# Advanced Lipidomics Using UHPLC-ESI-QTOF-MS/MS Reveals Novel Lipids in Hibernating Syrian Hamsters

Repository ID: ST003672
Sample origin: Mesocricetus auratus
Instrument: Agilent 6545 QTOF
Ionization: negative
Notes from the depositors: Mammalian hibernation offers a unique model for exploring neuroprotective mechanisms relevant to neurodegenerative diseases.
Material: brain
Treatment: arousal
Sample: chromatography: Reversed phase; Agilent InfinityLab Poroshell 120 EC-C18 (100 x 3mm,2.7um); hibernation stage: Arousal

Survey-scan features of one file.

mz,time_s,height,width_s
844.579,667,1.4e3,11
947.540,667,1.1e3,9
470.277,668,3.8e3,65
841.603,668,3.0e3,12
519.280,668,1.5e3,22
132.922,668,1.1e3,31
185.081,668,1.0e3,38
703.538,668,8.4e2,9
787.608,668,8.4e2,9
582.369,668,1.5e3,19
1472.148,669,7.4e2,6
521.274,670,2.2e3,20
115.920,670,2.0e3,54
845.582,670,8.1e2,9
232.170,670,7.8e2,16
903.568,670,3.5e3,7
1098.625,670,1.3e3,5
867.598,670,9.0e2,6
1076.639,670,7.8e2,5
817.559,670,7.5e2,11
852.617,671,4.6e3,7
898.676,671,4.2e3,6
934.619,671,2.6e3,6
1016.622,671,2.5e3,7
854.577,671,1.3e3,7
815.617,671,1.3e3,7
242.175,671,1.1e3,38
1140.613,671,1.1e3,5
855.632,671,5.3e3,7
816.617,671,5.1e3,6
870.645,671,5.0e3,7
994.641,671,4.5e3,6
956.559,671,1.4e3,7
869.648,671,1.2e3,6
583.371,671,7.5e2,11
850.545,672,2.3e3,8
904.570,672,1.5e3,6
1096.805,672,1.4e3,7
299.258,672,1.2e3,20
1063.823,672,1.2e3,7
1090.848,672,8.6e2,8
442.264,672,7.7e2,13
768.553,672,4.0e3,8
874.556,672,3.5e3,6
1048.805,673,2.2e3,7
932.601,673,2.0e3,7
1076.835,673,1.6e3,7
1082.789,673,1.2e3,6
1110.819,673,1.2e3,6
1054.884,673,9.8e2,5
102.964,673,7.3e2,10
1062.821,673,1.8e3,7
703.567,673,1.0e3,13
353.211,673,8.5e2,22
381.244,673,7.6e2,12
509.456,673,7.3e2,33
1498.164,674,5.2e3,5
876.557,674,1.7e3,6
708.307,674,1.2e3,11
956.612,674,4.9e3,5
1054.555,674,2.9e3,11
924.692,674,2.3e3,5
749.556,674,1.9e3,6
1074.820,674,1.6e3,5
756.554,674,9.0e2,9
1103.855,674,8.8e2,3
917.559,674,8.6e2,3
880.591,674,8.3e2,4
790.310,674,7.5e2,22
938.653,675,5.5e3,7
896.658,675,3.3e3,4
881.647,675,3.1e3,5
928.583,675,3.0e3,5
842.630,675,2.9e3,5
566.283,675,2.2e3,10
960.634,675,1.3e3,6
1136.557,675,1.1e3,12
1122.821,675,1.1e3,3
1108.806,675,9.3e2,4
701.490,675,8.5e2,6
789.544,675,8.4e2,13
826.468,675,7.7e2,5
895.662,675,7.6e2,2
812.291,675,7.3e2,23
811.526,675,2.6e3,9
648.286,675,2.4e3,13
1454.093,675,2.3e3,6
878.556,675,1.5e3,5
703.550,675,1.3e3,7
1088.835,675,1.2e3,4
730.289,675,1.1e3,23
306.218,675,1.1e3,16
312.298,675,8.6e2,6
893.525,675,8.3e2,12
710.565,675,7.2e2,18
916.552,676,2.5e3,10
1548.179,676,2.3e3,4
1020.656,676,2.1e3,7
784.502,676,1.9e3,10
626.305,676,1.7e3,10
1522.164,676,1.4e3,4
1042.638,676,1.3e3,7
906.535,676,1.1e3,11
1102.852,676,1.1e3,4
872.503,676,9.3e2,12
822.627,676,8.1e2,5
824.522,676,1.4e3,10
544.301,676,8.1e2,11
1476.075,677,2.1e3,6
812.526,677,1.0e3,11
732.304,677,9.0e2,6
1558.075,677,7.3e2,3
866.505,677,1.0e3,12
868.619,677,8.4e2,2
1524.074,677,7.5e2,3
1292.086,678,5.5e3,5
1478.090,678,3.4e3,5
1500.074,678,2.2e3,5
884.773,678,1.8e3,5
628.319,678,1.2e3,6
830.689,678,1.1e3,5
930.539,678,1.0e3,8
825.526,678,7.2e2,8
856.742,678,5.6e3,7
890.726,678,5.1e3,6
876.711,678,4.5e3,6
1316.085,678,3.5e3,5
862.695,678,1.4e3,6
710.322,678,9.0e2,5
668.545,678,7.9e2,7
584.541,679,3.4e3,6
904.742,679,3.3e3,6
130.943,679,2.7e3,7
525.467,679,2.3e3,6
1150.084,679,1.4e3,3
846.790,679,1.4e3,5
848.533,679,1.2e3,9
974.557,679,1.1e3,12
836.537,679,9.4e2,14
644.506,679,9.2e2,5
607.541,679,9.1e2,6
1160.556,679,8.3e2,5
158.974,679,4.4e3,8
996.552,679,4.3e3,7
870.758,679,4.3e3,6
592.528,679,2.1e3,7
646.503,679,1.8e3,6
650.302,679,1.8e3,8
780.557,679,1.5e3,6
638.537,679,1.0e3,7
908.648,679,9.8e2,5
638.571,679,9.8e2,7
610.540,680,5.2e3,7
1078.554,680,1.9e3,8
568.298,680,1.2e3,8
664.516,680,1.1e3,6
694.494,680,7.3e2,5
648.567,680,4.3e3,6
696.576,680,1.8e3,7
663.568,680,1.3e3,6
692.597,680,1.1e3,8
664.566,681,5.9e3,7
648.497,681,1.3e3,7
684.523,681,1.3e3,6
656.547,681,8.5e2,8
608.556,681,7.3e2,4
654.566,681,2.2e3,7
126.058,681,2.0e3,25
802.640,681,1.2e3,6
640.551,681,1.2e3,7
916.653,681,7.3e2,4
681.536,682,2.0e3,8
285.221,682,8.7e2,3
876.572,682,7.6e2,5
981.649,682,4.5e3,5
794.570,682,3.1e3,6
1063.651,682,2.0e3,5
635.504,682,1.1e3,6
941.565,682,1.0e3,6
1145.653,682,7.8e2,6
651.475,683,2.5e3,5
593.019,683,9.3e2,10
765.562,683,8.6e2,6
921.628,683,7.5e2,4
858.556,683,3.3e3,10
670.565,683,7.4e2,11
116.972,683,7.3e2,7
925.658,684,1.2e3,5
757.498,684,1.2e3,5
527.446,684,8.8e2,42
1006.593,684,7.5e2,4
1066.615,684,5.3e3,5
764.558,684,2.0e3,6
223.020,684,1.4e3,11
924.590,684,1.1e3,5
943.487,684,8.8e2,5
102.964,684,8.5e2,11
880.566,684,7.2e2,4
843.656,685,3.8e3,5
861.483,685,1.3e3,5
